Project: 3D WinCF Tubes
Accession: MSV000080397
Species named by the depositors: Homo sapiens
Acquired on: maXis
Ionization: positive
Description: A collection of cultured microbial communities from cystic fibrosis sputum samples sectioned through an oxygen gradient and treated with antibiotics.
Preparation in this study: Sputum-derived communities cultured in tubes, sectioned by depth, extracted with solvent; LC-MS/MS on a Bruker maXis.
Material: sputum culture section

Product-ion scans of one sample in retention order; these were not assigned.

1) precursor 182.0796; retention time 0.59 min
strong (>30%): 91.051 107.047 119.047
medium (5-30%): 77.035 92.055 94.038 95.046 105.030 109.062 119.072 123.041 124.046 136.071
weak (<5%): 97.966 117.054 118.062

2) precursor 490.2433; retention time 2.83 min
strong (>30%): 132.063 231.098
medium (5-30%): 85.943 86.054 100.082 101.071 112.050 115.084 116.074 171.076 183.145 213.155 224.199 238.116 239.101 246.089 256.167 258.109 261.151 267.125 284.160 404.182 405.226 433.693 447.715 470.191 478.164 487.771

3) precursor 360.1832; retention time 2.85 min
strong (>30%): 137.022 194.079 302.166
medium (5-30%): 84.081 98.022 98.060 110.071 116.069 129.100 138.021 147.106 195.081 195.118 213.083 218.080 224.166 230.179 234.087 257.154 263.088 265.150 268.107 282.181 285.143 300.131 301.096 319.830 352.029

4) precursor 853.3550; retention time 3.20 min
strong (>30%): 407.192 853.351
medium (5-30%): 126.077 152.053 155.081 156.083 168.062 231.085 269.113 300.118 302.166 310.141 318.123 325.170 351.056 353.146 360.124 382.216 389.220 407.251 408.193 409.201 419.067 455.262 593.142 611.186 619.263 653.053

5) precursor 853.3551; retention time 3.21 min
strong (>30%): 407.190
medium (5-30%): 127.045 129.106 155.079 214.117 217.083 242.112 260.127 283.131 318.169 389.183 408.189 408.244 447.178 448.178 451.200 491.756 518.231 542.216 546.172 576.257 630.788 637.278 684.681 688.285 729.598 837.347 853.353

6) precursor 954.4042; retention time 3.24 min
strong (>30%): 508.238
medium (5-30%): 152.051 174.065 220.095 250.047 313.097 343.157 354.724 360.147 375.788 392.238 403.144 429.164 490.307 509.247 519.232 545.224 558.088 597.343 632.997 646.998 702.296 703.271 739.214 789.327 804.124 900.387 954.404

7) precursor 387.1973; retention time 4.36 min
strong (>30%): 387.200
medium (5-30%): 95.054 97.993 98.987 112.078 118.070 130.997 134.999 144.053 156.081 163.110 170.995 172.905 173.096 184.180 185.163 194.946 197.019 199.101 217.071 228.106 240.046 247.861 286.116 327.095 340.030 363.247 383.150

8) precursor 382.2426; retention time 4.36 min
strong (>30%): 215.125
medium (5-30%): 88.878 93.068 97.989 99.041 107.086 111.080 125.096 130.068 133.110 145.045 149.015 150.165 162.091 171.101 195.121 195.860 197.113 202.105 216.129 217.130 222.986 234.105 234.193 269.097 290.227 296.201 303.176

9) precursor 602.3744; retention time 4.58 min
strong (>30%): 215.126
medium (5-30%): 101.065 125.099 134.999 157.083 161.098 169.032 170.096 172.033 178.114 185.114 187.108 197.112 211.117 216.131 241.144 259.152 260.166 284.186 285.172 303.178 312.053 327.142 338.888 391.247 407.262 439.484 599.250

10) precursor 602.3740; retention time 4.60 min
strong (>30%): 215.127
medium (5-30%): 89.057 125.093 213.146 216.129 222.111 259.152 285.166 286.173 303.180 347.202 349.219 391.238 567.331
weak (<5%): 133.086 135.096 136.073 151.106 157.090 197.113 199.134 215.172 236.822 259.271 276.041 303.242 330.136 376.833

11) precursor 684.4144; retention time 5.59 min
strong (>30%): 215.127 409.159
medium (5-30%): 89.056 103.091 133.080 151.109 162.995 164.925 193.923 199.132 204.105 205.095 215.162 216.130 239.092 245.155 259.151 261.157 305.197 326.872 347.200 362.986 389.907 411.169 562.327 605.397 631.358 682.430

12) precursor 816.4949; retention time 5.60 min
strong (>30%): 215.126
medium (5-30%): 184.074 216.129 245.111 259.152 261.164 287.820 303.175 304.179 308.939 312.900 317.158 347.207 352.970 392.226 398.852 425.131 426.166 479.025 479.308 483.019 497.943 515.073 562.897 631.033 660.983 784.471 816.491

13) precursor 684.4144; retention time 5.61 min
strong (>30%): 215.125
medium (5-30%): 121.069 125.090 127.074 149.024 154.817 164.025 189.008 190.023 197.112 203.101 207.095 208.101 216.128 259.154 260.156 302.138 303.221 304.170 329.198 347.218 368.246 409.163 410.183 466.186 475.247 485.280 509.938

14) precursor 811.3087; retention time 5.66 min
strong (>30%): 425.136
medium (5-30%): 128.064 132.066 133.078 145.052 152.029 184.077 215.124 216.126 275.160 313.104 325.109 348.391 351.362 424.830 426.143 427.131 428.133 428.163 451.994 469.183 470.557 567.037 607.174 664.730 731.952 776.978 777.410

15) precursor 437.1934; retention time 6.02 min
strong (>30%): 437.192
medium (5-30%): 105.069 107.082 118.970 129.104 135.073 136.059 169.923 218.200 227.935 237.803 245.220 246.005 254.055 257.224 267.232 268.840 268.895 274.060 280.962 285.196 292.255 298.978 313.195 334.976 337.111 388.213 409.164

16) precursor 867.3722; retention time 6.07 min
strong (>30%): 453.167
medium (5-30%): 454.171 455.165
weak (<5%): 437.196 438.202 456.169

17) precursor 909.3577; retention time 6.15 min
strong (>30%): 437.193 438.194 491.133
medium (5-30%): 131.047 217.089 247.989 329.812 392.447 417.109 439.201 453.154 453.687 454.174 472.170 474.174 485.040 489.156 490.143 491.079 492.137 494.163 495.150 496.151 497.140 499.168 500.176 751.083
weak (<5%): 442.261

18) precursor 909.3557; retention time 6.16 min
strong (>30%): 437.194 438.195
medium (5-30%): 121.074 135.080 154.088 201.114 220.087 344.174 358.990 437.271 438.043 471.174 489.731 491.134 492.142 493.133 495.151 495.272 496.158 496.297 497.155 498.773 499.164 500.173 517.165 623.209 722.175 807.319

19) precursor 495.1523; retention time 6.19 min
strong (>30%): 437.190
medium (5-30%): 84.077 122.984 124.985 171.940 202.112 207.015 218.059 235.165 241.094 245.984 246.942 254.109 271.057 281.305 307.086 317.098 323.932 327.980 342.966 353.138 353.318 354.140 365.087 420.213 438.198 439.205 460.120

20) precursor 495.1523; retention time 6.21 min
strong (>30%): 437.196 438.196
medium (5-30%): 98.976 152.064 168.997 184.070 185.001 202.106 213.981 227.150 260.038 266.278 275.917 293.151 303.132 309.898 338.983 340.317 352.702 364.158 384.935 392.282 399.215 412.289 436.016 436.186 437.253 453.154

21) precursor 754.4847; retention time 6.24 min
strong (>30%): 437.195 438.194
medium (5-30%): 184.072 184.096 255.112 274.146 338.325 341.232 367.244 415.260 432.775 439.200 440.205 445.904 457.208 463.204 467.097 480.119 496.233 502.782 532.967 551.094 558.525 559.856 587.074 614.106 627.389 718.452

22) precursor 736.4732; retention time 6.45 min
strong (>30%): 184.071 437.196
medium (5-30%): 87.054 135.004 161.072 162.073 185.112 196.858 224.012 239.221 258.146 283.992 320.008 322.281 326.926 335.256 342.267 366.966 407.230 425.306 433.222 438.196 439.191 471.188 518.330 575.542 584.995 734.572

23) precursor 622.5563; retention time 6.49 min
strong (>30%): 322.272 323.273
medium (5-30%): 135.002 139.997 143.131 162.051 205.052 226.949 245.189 272.755 297.204 299.301 321.899 322.120 322.239 322.337 322.370 323.345 324.228 333.921 354.379 361.200 379.168 451.800 481.761 525.220 532.365 602.197

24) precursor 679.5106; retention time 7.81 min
strong (>30%): 351.248
medium (5-30%): 184.072 270.913 304.264 349.176 350.293 350.779 352.252 357.094 420.803 432.088 620.788
weak (<5%): 155.005 164.920 216.922 249.255 256.147 341.307 353.245 405.342 433.292 491.386 547.273 559.337 574.302 590.445 620.298 677.397

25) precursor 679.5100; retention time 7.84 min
strong (>30%): 351.249
medium (5-30%): 95.059 109.059 164.915 175.092 184.069 203.028 211.036 212.236 218.235 252.069 267.960 301.117 310.983 312.910 345.244 349.204 352.254 353.254 362.728 369.342 421.244 427.025 435.363 474.295 560.349 593.207 676.524

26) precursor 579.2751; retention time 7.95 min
strong (>30%): 579.276
medium (5-30%): 119.085 120.091 134.011 202.040 283.162 338.208 339.111 396.358 446.205 521.310 549.262 561.264 562.264
weak (<5%): 167.051 203.045 228.080 240.160 243.065 252.145 253.859 321.243 399.254 445.200 541.283 543.486 560.284 571.358

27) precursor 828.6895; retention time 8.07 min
strong (>30%): 184.072 264.265
medium (5-30%): 76.970 97.098 174.977 185.073 186.095 210.110 215.131 219.244 244.098 246.938 252.267 265.268 282.281 283.279 292.293 618.614 618.650 630.614 631.630 632.630 648.628 649.633 650.632 689.645 810.681 827.043

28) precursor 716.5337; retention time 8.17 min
strong (>30%): 133.082 184.070 575.499 577.518
medium (5-30%): 45.030 81.066 107.086 171.114 177.124 194.109 201.106 221.132 251.227 264.160 265.249 268.950 288.705 308.313 363.137 365.269 377.267 441.256 491.536 503.295 555.653 576.510 578.517 579.516

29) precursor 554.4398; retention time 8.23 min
strong (>30%): 184.071 340.318
medium (5-30%): 72.039 102.089 115.037 130.070 144.072 154.115 163.072 173.162 176.067 184.976 185.989 190.020 193.077 202.108 235.149 247.126 256.106 268.305 283.262 313.213 315.299 339.136 341.326 357.240 494.290 554.443

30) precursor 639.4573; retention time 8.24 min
strong (>30%): 331.223
medium (5-30%): 107.045 171.010 184.071 203.084 264.262 271.221 323.302 331.112 332.227 333.221 336.772 499.226 517.173
weak (<5%): 109.101 133.087 135.004 231.212 237.123 310.755 312.267 316.207 328.124 332.144 377.219 501.405 598.992 637.416

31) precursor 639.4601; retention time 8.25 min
strong (>30%): 331.224
medium (5-30%): 121.854 127.144 175.135 184.069 185.074 188.148 193.987 247.033 254.211 261.097 264.232 264.267 267.063 280.170 282.273 304.990 307.264 332.223 336.287 353.262 359.265 371.164 415.260 461.273 528.301 580.394 636.545

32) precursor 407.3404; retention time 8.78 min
strong (>30%): 184.070 407.341
medium (5-30%): 121.078 123.963 124.998 139.069 155.015 177.097 182.088 185.071 187.110 195.085 196.104 256.268 261.164 261.202 264.274 264.309 296.783 307.222 318.328 360.317 361.332 372.355 378.723 388.336 405.198 405.390

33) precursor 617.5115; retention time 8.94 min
strong (>30%): 617.511
medium (5-30%): 137.096 176.062 184.075 216.913 221.008 226.051 228.884 257.136 264.264 270.191 274.093 280.226 301.210 302.210 313.280 339.239 360.204 369.143 426.257 467.195 489.304 489.502 492.308 502.492 577.413 614.470 615.525

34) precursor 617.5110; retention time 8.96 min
strong (>30%): 617.511
medium (5-30%): 101.067 111.061 177.108 178.959 197.947 212.204 247.088 247.160 248.180 257.090 258.149 291.026 301.214 335.248 342.288 359.215 360.215 439.341 449.340 460.316 486.283 553.265 559.450 561.356 583.432 600.447 615.450

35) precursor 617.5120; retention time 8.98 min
strong (>30%): 617.511
medium (5-30%): 117.022 135.110 150.084 153.056 155.106 165.111 184.072 185.085 219.206 223.114 257.077 278.236 301.212 302.028 313.268 333.250 338.258 401.226 403.783 418.304 535.364 549.373 584.394 602.481 615.340 615.445 615.582

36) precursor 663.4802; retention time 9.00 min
strong (>30%): 252.269 264.268 663.479
medium (5-30%): 87.045 93.869 145.107 151.085 165.114 175.111 214.181 223.072 255.931 257.234 265.268 275.210 280.060 282.279 300.290 327.220 332.188 335.245 408.422 408.760 558.685 616.601 628.607 661.409 661.468

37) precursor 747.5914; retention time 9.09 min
strong (>30%): 184.072 605.547
medium (5-30%): 95.084 128.150 185.074 204.080 306.272 328.237 341.300 577.525 603.538 604.541 606.553 607.477 607.546 607.552 684.495 690.504 743.587 747.594
weak (<5%): 125.001 135.120 150.048 155.173 191.198 267.269 311.323 676.699

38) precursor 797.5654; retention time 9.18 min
strong (>30%): 184.071 381.294
medium (5-30%): 80.944 82.943 88.071 125.128 141.090 184.806 185.081 191.140 194.999 341.303 356.196 361.181 382.293 404.062 434.289 435.076 439.248 441.334 612.514 655.559 656.578 659.595 718.503 738.533 781.450 794.513

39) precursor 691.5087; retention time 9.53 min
strong (>30%): 689.493 691.506
medium (5-30%): 113.092 131.035 133.082 149.129 167.146 168.060 184.079 230.159 237.218 259.195 264.266 266.073 342.815 352.265 353.227 359.212 395.154 409.236 410.260 534.445 549.485 551.490 577.511 591.543 688.573 689.450

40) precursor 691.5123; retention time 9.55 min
strong (>30%): 691.515
medium (5-30%): 121.061 123.110 138.131 173.112 175.095 183.940 184.073 213.124 255.105 264.263 271.117 272.198 291.224 326.258 335.216 340.303 353.234 377.135 409.265 433.404 495.410 547.758 549.493 551.503 652.436 688.476 689.497

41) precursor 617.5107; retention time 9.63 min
strong (>30%): 615.577 617.509
medium (5-30%): 77.876 111.116 122.093 135.115 138.089 145.103 155.114 157.121 217.121 218.092 239.237 275.089 276.273 277.223 280.153 309.163 329.239 333.207 336.244 369.011 390.308 411.445 423.243 491.313 533.403 579.523

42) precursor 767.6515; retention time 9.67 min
strong (>30%): 184.074 367.317
medium (5-30%): 146.979 157.096 165.007 186.075 188.083 213.164 239.235 288.289 316.225 341.305 342.318 368.323 423.319 495.396 564.545 565.504 578.520 625.530 628.529 629.548 636.383 707.505 710.517 711.527 712.549 725.502

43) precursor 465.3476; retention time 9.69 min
strong (>30%): 377.297 378.295 405.291 423.321
medium (5-30%): 105.070 189.003 196.092 213.057 216.044 253.128 266.284 294.319 308.331 320.154 329.126 329.234 337.353 343.194 368.346 377.342 379.304 382.314 383.271 405.351 409.331 423.310 423.385 424.300

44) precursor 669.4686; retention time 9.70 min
strong (>30%): 667.453 669.467
medium (5-30%): 75.037 87.047 99.078 105.069 131.083 135.122 142.096 151.009 175.106 184.107 209.120 213.098 283.259 304.185 317.204 326.279 373.235 409.222 509.383 510.276 529.032 552.439 568.577 603.223 666.428 666.493

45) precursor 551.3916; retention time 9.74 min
strong (>30%): 549.413 551.394
medium (5-30%): 93.060 109.103 133.089 133.105 134.089 142.091 147.119 155.084 174.974 177.113 207.110 210.148 219.124 264.266 281.295 291.125 313.308 356.059 371.102 382.392 405.323 472.561 490.353 507.375 513.409 549.304

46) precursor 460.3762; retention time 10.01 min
strong (>30%): 418.329 460.376
medium (5-30%): 139.159 143.969 147.010 176.062 179.004 184.886 223.889 226.033 280.279 290.250 313.269 360.189 412.211 417.885 419.330 443.418 444.193 457.272 457.335 458.310
weak (<5%): 114.935 214.967 228.779 237.138 252.875 458.458

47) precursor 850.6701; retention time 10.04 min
strong (>30%): 268.004 782.554 850.674
medium (5-30%): 146.978 184.070 203.053 249.067 262.093 265.992 266.988 282.981 307.044 459.476 508.418 559.582 561.248 565.551 578.244 632.247 645.568 678.531 710.571 714.545 734.428 783.594 790.523 794.603 848.704

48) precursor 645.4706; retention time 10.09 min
strong (>30%): 264.269 645.473
medium (5-30%): 82.060 97.098 101.055 119.087 121.010 135.117 148.070 149.100 175.132 252.265 265.269 282.277 325.232 335.216 350.870 390.237 416.265 419.370 441.348 462.981 585.456 612.471 630.624 642.501 643.472 643.520

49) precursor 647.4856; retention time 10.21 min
strong (>30%): 264.268 647.486
medium (5-30%): 95.044 95.083 114.101 124.123 131.070 147.049 215.143 223.162 226.072 239.166 244.110 252.268 266.278 282.281 283.281 314.284 335.214 337.229 349.246 350.889 365.224 385.348 644.595 644.685 645.476 645.599

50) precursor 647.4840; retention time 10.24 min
strong (>30%): 264.267 647.485
medium (5-30%): 97.096 114.012 120.074 121.097 162.101 176.062 253.267 263.217 265.268 266.275 282.280 333.208 335.222 336.219 337.235 391.244 392.168 505.031 507.455 591.487 630.608 631.616 644.454 644.593 645.462 645.620

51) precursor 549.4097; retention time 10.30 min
strong (>30%): 209.116 549.411
medium (5-30%): 95.082 107.044 109.096 133.098 142.938 147.009 165.062 189.005 217.091 248.236 264.266 278.248 282.271 293.292 313.289 321.235 339.319 403.359 405.328 406.318 446.285 447.293 477.355 487.480 504.377 547.468
